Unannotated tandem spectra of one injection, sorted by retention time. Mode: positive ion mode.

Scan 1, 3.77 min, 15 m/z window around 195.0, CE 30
51.9408 (32%), 55.9352 (27%), 69.0705 (28%), 72.9378 (69%), 74.0970 (39%), 84.9602 (100%), 89.0602 (33%), 90.9482 (73%), 93.0702 (30%), 95.0859 (35%), 107.0858 (34%), 109.1017 (33%), 119.0857 (30%), 121.1012 (36%), 123.0807 (29%), 132.9583 (58%), 135.0438 (36%), 135.0802 (30%), 137.0960 (29%), 145.1013 (28%), 150.9688 (50%), 173.0058 (71%), 180.9841 (29%), 186.9363 (41%), 187.0217 (62%), 192.1745 (26%), 194.1173 (62%), 195.0645 (33%)

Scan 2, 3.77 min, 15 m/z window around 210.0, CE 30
51.9407 (42%), 56.9655 (47%), 69.0706 (42%), 72.9378 (93%), 84.9602 (73%), 85.1016 (39%), 90.9482 (85%), 95.0495 (48%), 95.0859 (39%), 99.0444 (40%), 105.0338 (58%), 107.0857 (50%), 134.9561 (63%), 141.0004 (54%), 149.0960 (87%), 150.9509 (94%), 152.9666 (63%), 158.0265 (36%), 168.9616 (49%), 172.9896 (56%), 176.9330 (40%), 178.9453 (36%), 187.0215 (46%), 191.0001 (39%), 194.9437 (100%), 196.9569 (61%), 202.9639 (80%), 203.0158 (74%)

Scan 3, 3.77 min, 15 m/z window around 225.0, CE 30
55.9351 (9%), 72.9378 (12%), 84.9602 (82%), 90.9481 (11%), 93.0703 (13%), 95.0496 (9%), 102.9706 (18%), 103.0545 (26%), 119.0493 (9%), 120.9810 (7%), 121.0285 (51%), 123.0805 (8%), 131.0491 (96%), 132.0522 (9%), 141.0004 (6%), 147.0438 (10%), 164.9155 (6%), 165.0547 (10%), 169.0881 (9%), 174.8999 (9%), 181.0755 (7%), 192.9105 (44%), 196.9325 (12%), 210.9207 (35%), 220.9049 (10%), 224.1277 (22%), 224.9270 (28%), 225.0908 (100%)

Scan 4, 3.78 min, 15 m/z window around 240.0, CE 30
55.9352 (4%), 58.0659 (11%), 72.9377 (6%), 84.9602 (3%), 90.9481 (4%), 123.1169 (3%), 180.8878 (11%), 197.8905 (6%), 198.8546 (3%), 198.8984 (3%), 208.8828 (24%), 215.9013 (8%), 216.8647 (3%), 224.8981 (13%), 224.9267 (4%), 226.8934 (100%), 236.8776 (9%)

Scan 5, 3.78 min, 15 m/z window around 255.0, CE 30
51.9407 (8%), 69.0706 (4%), 71.0610 (3%), 72.9377 (6%), 83.0861 (4%), 84.9602 (9%), 90.9482 (9%), 95.0859 (4%), 123.0805 (4%), 125.1073 (6%), 136.9531 (4%), 167.0854 (100%), 168.0888 (15%), 173.0596 (5%), 178.9455 (5%), 196.9333 (3%), 196.9563 (6%), 208.8831 (4%), 209.8912 (4%), 218.8682 (6%), 219.8758 (4%), 224.9269 (9%), 226.8938 (7%), 227.8945 (5%), 238.9427 (6%), 246.9047 (5%), 252.2431 (36%), 253.2464 (6%)

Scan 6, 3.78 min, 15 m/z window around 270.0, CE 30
90.0918 (14%), 167.0728 (22%), 168.0761 (4%), 182.0963 (100%), 183.0997 (15%)

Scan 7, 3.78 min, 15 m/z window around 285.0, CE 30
51.9407 (10%), 69.0706 (11%), 72.9378 (12%), 81.0704 (6%), 84.9603 (6%), 90.9481 (11%), 95.0859 (8%), 109.1012 (7%), 112.0759 (7%), 137.0595 (26%), 143.0491 (7%), 171.0443 (8%), 180.8879 (10%), 197.8904 (6%), 203.0701 (100%), 204.0736 (15%), 208.8829 (24%), 215.9018 (7%), 218.8682 (14%), 226.8935 (55%), 236.8776 (15%), 254.8881 (21%), 264.8728 (20%), 274.9108 (6%), 275.0576 (6%), 282.8824 (19%), 283.2625 (10%), 285.0783 (6%)

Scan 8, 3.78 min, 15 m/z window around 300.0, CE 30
51.9408 (28%), 55.9352 (19%), 69.0705 (25%), 72.9376 (30%), 81.0706 (25%), 84.9603 (31%), 90.9482 (37%), 95.0856 (27%), 107.0858 (21%), 109.0651 (20%), 109.1014 (30%), 121.1013 (19%), 123.0805 (32%), 180.8882 (22%), 208.8824 (46%), 218.8680 (49%), 219.8742 (26%), 226.8934 (100%), 236.8777 (37%), 250.8947 (23%), 254.8882 (56%), 258.8650 (22%), 268.9046 (43%), 270.8641 (23%), 272.8528 (28%), 276.8760 (18%), 286.0443 (28%), 289.0735 (53%)

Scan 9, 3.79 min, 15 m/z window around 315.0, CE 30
51.9407 (33%), 55.0550 (28%), 57.0707 (29%), 67.0549 (26%), 69.0706 (35%), 72.9378 (42%), 81.0704 (31%), 83.0860 (31%), 84.9602 (36%), 90.9483 (32%), 93.0371 (34%), 95.0858 (49%), 97.0653 (25%), 105.0338 (66%), 107.0860 (28%), 109.1014 (32%), 123.0805 (43%), 125.0838 (45%), 125.0964 (23%), 208.8830 (36%), 226.8937 (100%), 236.8770 (36%), 254.8887 (42%), 264.8717 (51%), 276.8753 (25%), 282.8838 (68%), 287.0938 (26%), 314.8559 (46%)

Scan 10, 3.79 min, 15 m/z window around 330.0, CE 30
51.9408 (22%), 69.0706 (33%), 72.9378 (31%), 81.0704 (23%), 84.9603 (23%), 89.0602 (24%), 90.9482 (27%), 93.0370 (100%), 95.0859 (23%), 97.0652 (28%), 98.9845 (25%), 107.0857 (26%), 123.0808 (34%), 150.9511 (20%), 178.9462 (24%), 183.0994 (71%), 187.0052 (21%), 196.9567 (22%), 205.0160 (20%), 208.8832 (19%), 219.1082 (22%), 221.0970 (24%), 226.8939 (34%), 270.8663 (20%), 314.8632 (39%), 325.2915 (26%), 327.0875 (37%), 330.1483 (26%)

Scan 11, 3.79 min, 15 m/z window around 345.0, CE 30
51.9407 (12%), 56.9656 (69%), 58.0659 (45%), 69.0705 (18%), 72.9378 (16%), 75.0267 (16%), 77.0423 (36%), 81.0704 (17%), 83.0860 (13%), 90.9480 (16%), 91.0581 (34%), 93.0371 (66%), 105.0730 (14%), 122.0601 (12%), 123.0804 (17%), 123.1169 (12%), 197.0123 (14%), 199.0632 (26%), 215.0398 (14%), 217.0745 (93%), 235.0850 (100%), 241.0018 (38%), 329.3231 (55%), 333.1350 (64%), 334.1385 (15%), 341.1037 (12%), 342.2632 (39%), 343.0850 (15%)

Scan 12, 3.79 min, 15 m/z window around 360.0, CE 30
55.0549 (5%), 65.0393 (7%), 69.0705 (9%), 70.9586 (14%), 72.9378 (13%), 81.0338 (4%), 88.9690 (7%), 90.9482 (8%), 105.0337 (10%), 109.0286 (24%), 116.9634 (4%), 148.9895 (5%), 149.0233 (7%), 168.0807 (8%), 169.0883 (40%), 170.0928 (6%), 175.0055 (7%), 181.0758 (9%), 185.0016 (19%), 215.0363 (71%), 216.0394 (6%), 233.0466 (25%), 251.0577 (5%), 319.0621 (13%), 345.0407 (7%), 354.0903 (100%), 355.0935 (22%), 356.0876 (7%)

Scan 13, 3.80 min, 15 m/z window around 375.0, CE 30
51.9407 (42%), 56.9655 (55%), 69.0341 (31%), 69.0705 (37%), 72.9376 (36%), 81.0703 (56%), 84.9602 (48%), 89.0604 (30%), 90.9482 (32%), 93.0702 (31%), 95.0858 (43%), 97.0650 (29%), 109.0649 (29%), 109.1014 (28%), 121.1011 (28%), 123.0804 (65%), 182.0960 (34%), 199.0654 (28%), 208.8836 (31%), 215.0364 (47%), 217.0744 (82%), 226.8934 (100%), 235.0849 (49%), 236.8774 (34%), 254.8884 (63%), 266.9584 (32%), 363.0521 (48%), 365.0910 (64%)

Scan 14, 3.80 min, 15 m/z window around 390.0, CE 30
51.9407 (12%), 55.0550 (21%), 57.0707 (17%), 69.0706 (22%), 70.9584 (22%), 72.9377 (32%), 81.0703 (14%), 83.0860 (13%), 84.9603 (12%), 90.9480 (31%), 95.0858 (16%), 97.0650 (19%), 105.0337 (20%), 123.0807 (26%), 124.9694 (12%), 149.0231 (58%), 174.0912 (62%), 215.0365 (100%), 226.8936 (13%), 233.0481 (23%), 236.1278 (19%), 336.8042 (14%), 345.0432 (12%), 363.0527 (98%), 364.0559 (25%), 365.1843 (23%), 381.0636 (34%), 381.1792 (26%)

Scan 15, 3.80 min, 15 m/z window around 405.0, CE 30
51.9408 (60%), 55.0550 (73%), 57.0705 (38%), 58.9612 (60%), 67.0546 (40%), 69.0342 (51%), 69.0706 (79%), 72.9378 (76%), 81.0705 (51%), 83.0861 (89%), 84.9603 (42%), 90.9479 (44%), 95.0859 (61%), 97.0653 (100%), 107.0857 (43%), 109.0650 (45%), 111.0444 (57%), 111.0810 (37%), 113.0599 (44%), 121.1011 (39%), 123.0805 (72%), 191.1180 (39%), 226.8940 (61%), 336.8012 (43%), 387.0562 (48%), 398.2147 (82%), 401.2150 (53%), 404.3273 (39%)

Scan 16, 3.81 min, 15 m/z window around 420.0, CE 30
51.9408 (13%), 55.0549 (19%), 57.0707 (54%), 58.9612 (14%), 67.0548 (22%), 69.0705 (24%), 71.0862 (86%), 72.0815 (16%), 72.9378 (15%), 83.0857 (14%), 84.9603 (19%), 85.1017 (45%), 86.0970 (20%), 90.9482 (13%), 93.0704 (15%), 95.0859 (17%), 97.0651 (23%), 107.0856 (12%), 109.1012 (14%), 122.9738 (12%), 123.0807 (24%), 124.9703 (13%), 125.0957 (12%), 127.1483 (15%), 137.0966 (13%), 149.0234 (100%), 182.0966 (19%), 336.8040 (15%)

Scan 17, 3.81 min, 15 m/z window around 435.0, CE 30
51.9407 (39%), 55.0550 (59%), 58.9611 (52%), 67.0548 (38%), 69.0342 (46%), 69.0705 (54%), 72.0812 (57%), 72.9377 (60%), 81.0705 (57%), 90.9482 (70%), 95.0861 (62%), 97.0651 (100%), 99.0444 (45%), 107.0854 (47%), 109.0649 (62%), 109.1016 (45%), 113.0597 (59%), 121.1011 (37%), 123.0807 (89%), 135.0807 (39%), 169.0876 (42%), 215.0368 (69%), 291.1495 (47%), 293.0506 (69%), 321.9314 (37%), 323.9319 (34%), 363.0546 (40%), 428.1335 (90%)

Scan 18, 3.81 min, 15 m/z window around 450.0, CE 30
58.0658 (4%), 98.0604 (11%), 126.0547 (6%), 154.0499 (13%), 169.0878 (4%), 201.0546 (5%), 241.0866 (3%), 267.0647 (8%), 269.0807 (4%), 293.0804 (4%), 321.0749 (9%), 339.0854 (6%), 349.0698 (3%), 392.1127 (4%), 410.1234 (9%), 411.1277 (3%), 426.0188 (4%), 428.1336 (100%), 429.1368 (22%), 430.1394 (5%), 445.1601 (63%), 446.1630 (21%)

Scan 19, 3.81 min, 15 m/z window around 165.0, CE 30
55.0551 (7%), 56.9430 (37%), 72.9377 (52%), 74.9534 (10%), 81.0704 (9%), 83.0862 (7%), 84.9602 (61%), 88.9691 (8%), 90.9481 (68%), 102.9481 (8%), 102.9704 (10%), 104.9636 (86%), 107.0857 (8%), 108.9586 (15%), 109.0650 (13%), 118.9430 (13%), 122.9740 (51%), 123.0805 (10%), 132.9582 (36%), 134.9733 (8%), 136.9531 (13%), 149.0231 (15%), 150.9509 (7%), 150.9688 (37%), 152.0620 (84%), 153.0653 (10%), 163.0387 (16%), 165.0697 (100%)

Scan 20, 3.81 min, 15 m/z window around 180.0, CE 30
51.9408 (6%), 61.0114 (13%), 72.9378 (16%), 79.0218 (21%), 84.9601 (6%), 89.9403 (5%), 90.9481 (15%), 95.0860 (5%), 102.9485 (6%), 105.0338 (5%), 119.0855 (5%), 121.1014 (5%), 123.0803 (9%), 125.9610 (5%), 132.9587 (11%), 134.9561 (34%), 136.9526 (8%), 137.0959 (6%), 146.0600 (12%), 150.9510 (56%), 152.9666 (34%), 159.0126 (9%), 163.9766 (5%), 167.0728 (100%), 168.0762 (13%), 168.9616 (25%), 173.0057 (11%), 174.0913 (16%)

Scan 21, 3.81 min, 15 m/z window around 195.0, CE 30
69.0706 (21%), 72.9377 (37%), 74.0970 (28%), 79.0549 (20%), 81.0703 (23%), 84.9602 (69%), 89.0602 (28%), 90.9481 (46%), 93.0703 (24%), 95.0859 (25%), 107.0856 (26%), 109.0650 (19%), 119.0856 (23%), 121.1013 (23%), 123.0804 (19%), 132.9584 (39%), 134.9738 (22%), 135.0439 (23%), 135.1168 (20%), 137.0959 (26%), 139.0750 (20%), 150.9687 (34%), 152.0468 (19%), 173.0055 (54%), 186.9365 (21%), 187.0216 (41%), 194.1174 (31%), 195.0649 (100%)

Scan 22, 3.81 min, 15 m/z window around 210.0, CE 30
51.9408 (50%), 69.0705 (76%), 72.9377 (91%), 81.0704 (52%), 84.9602 (78%), 85.1016 (54%), 90.9481 (100%), 93.0702 (51%), 95.0494 (53%), 95.0860 (56%), 105.0337 (80%), 107.0858 (58%), 111.0444 (57%), 121.1012 (53%), 134.9562 (62%), 135.1165 (58%), 141.0002 (63%), 149.0960 (53%), 150.9509 (100%), 152.9666 (56%), 168.9614 (51%), 172.9898 (56%), 187.0213 (60%), 194.9437 (98%), 196.9567 (61%), 202.9635 (89%), 203.0163 (71%), 209.1534 (96%)

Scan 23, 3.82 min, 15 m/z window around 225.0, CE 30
55.9351 (10%), 56.9655 (9%), 69.0705 (9%), 72.9378 (20%), 81.0704 (9%), 84.9602 (100%), 90.9482 (17%), 93.0703 (17%), 95.0495 (13%), 102.9706 (23%), 109.0652 (9%), 120.9807 (9%), 121.0285 (11%), 121.0652 (8%), 123.0805 (10%), 131.0491 (23%), 164.9155 (8%), 165.0546 (12%), 169.0882 (11%), 174.8999 (10%), 181.0757 (10%), 192.9106 (54%), 196.9331 (14%), 210.9209 (53%), 220.9051 (11%), 224.1277 (29%), 224.9271 (35%), 225.0907 (26%)

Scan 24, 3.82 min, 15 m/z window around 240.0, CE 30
55.9352 (5%), 56.9429 (3%), 58.0659 (9%), 72.9378 (7%), 81.0705 (3%), 90.9481 (5%), 180.8879 (12%), 197.8907 (7%), 198.8544 (3%), 198.8983 (4%), 206.8872 (3%), 208.8828 (27%), 215.9013 (9%), 216.8648 (3%), 224.8979 (13%), 224.9265 (4%), 226.8934 (100%), 231.5244 (3%), 236.8777 (8%)

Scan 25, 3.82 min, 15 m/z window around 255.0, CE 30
51.9408 (12%), 55.9352 (4%), 69.0706 (6%), 72.9377 (10%), 83.0859 (5%), 84.9602 (12%), 90.9481 (13%), 95.0858 (5%), 118.9426 (4%), 125.1073 (7%), 136.9529 (5%), 165.0698 (4%), 167.0854 (100%), 168.0890 (16%), 178.9456 (6%), 196.9323 (4%), 196.9566 (7%), 208.8820 (5%), 209.8920 (6%), 218.8682 (8%), 224.9271 (11%), 226.8938 (10%), 227.8950 (6%), 238.9429 (7%), 246.9045 (5%), 252.2432 (34%), 253.2468 (5%), 255.0907 (4%)

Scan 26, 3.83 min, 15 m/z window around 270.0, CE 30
90.0918 (8%), 118.0414 (3%), 167.0729 (13%), 182.0964 (56%), 183.0998 (8%), 213.0907 (6%), 226.0623 (4%), 237.0542 (5%), 253.0496 (5%), 254.0568 (7%), 269.0807 (100%), 270.0839 (19%)

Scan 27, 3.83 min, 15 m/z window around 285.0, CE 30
51.9408 (15%), 57.0706 (14%), 67.0548 (11%), 69.0706 (14%), 72.9377 (19%), 81.0704 (15%), 89.0601 (12%), 90.9482 (17%), 95.0858 (14%), 109.1014 (10%), 123.0806 (11%), 146.9737 (23%), 180.8877 (12%), 191.0813 (57%), 197.8910 (10%), 203.0700 (43%), 208.8828 (42%), 216.0767 (67%), 218.8687 (21%), 226.8936 (100%), 236.8783 (23%), 254.8887 (31%), 263.0937 (51%), 264.8727 (33%), 274.9120 (12%), 276.8737 (11%), 282.8830 (34%), 283.2623 (18%)

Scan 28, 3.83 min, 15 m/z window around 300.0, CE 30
51.9408 (16%), 55.9352 (14%), 67.0550 (13%), 69.0706 (17%), 72.9378 (24%), 81.0705 (22%), 83.0860 (12%), 84.9603 (18%), 90.9481 (23%), 95.0860 (14%), 109.1014 (13%), 119.0857 (13%), 123.0807 (13%), 180.8883 (12%), 208.8827 (19%), 215.0375 (16%), 218.8687 (25%), 219.8745 (18%), 226.8933 (52%), 236.8775 (23%), 254.8884 (25%), 268.9043 (25%), 270.8647 (15%), 271.0622 (26%), 272.8539 (19%), 276.8754 (14%), 289.0733 (100%), 290.0751 (16%)

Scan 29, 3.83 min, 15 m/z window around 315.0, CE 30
55.0550 (24%), 67.0548 (20%), 69.0706 (33%), 72.9379 (46%), 83.0860 (21%), 84.9602 (28%), 90.9480 (29%), 93.0371 (24%), 95.0861 (41%), 97.0651 (25%), 105.0337 (29%), 109.1014 (31%), 121.1012 (22%), 123.0804 (40%), 125.0834 (58%), 149.0233 (26%), 208.8827 (36%), 226.8935 (100%), 236.8786 (29%), 254.8889 (43%), 258.8659 (19%), 264.8730 (58%), 270.8659 (24%), 276.8756 (23%), 282.8831 (60%), 303.0886 (24%), 313.0874 (20%), 314.8553 (44%)

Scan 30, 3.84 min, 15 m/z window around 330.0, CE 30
51.9408 (19%), 57.0706 (23%), 69.0705 (27%), 72.9378 (36%), 75.0266 (21%), 84.9601 (20%), 89.0602 (24%), 90.9481 (34%), 93.0371 (100%), 95.0860 (32%), 107.0857 (18%), 109.1014 (20%), 121.1014 (19%), 123.0805 (37%), 149.0233 (67%), 178.9460 (18%), 183.0992 (33%), 196.9561 (22%), 205.0152 (19%), 226.8937 (29%), 287.0947 (45%), 311.0942 (18%), 314.8632 (28%), 325.0163 (21%), 325.2903 (38%), 327.0735 (41%), 329.0620 (22%), 329.1049 (23%)

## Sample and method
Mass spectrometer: Thermo Q Exactive Orbitrap
Material: small molecule standard mixes
Run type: standard
Method: positive ion mode, C18 reversed phase
Sample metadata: sample source: standards (STD); pulldowngroup: standards; chromatography: Reversed phase; Thermo Hypersil GOLD aQ C18 (100 x 2.1mm,1.9um)
Project: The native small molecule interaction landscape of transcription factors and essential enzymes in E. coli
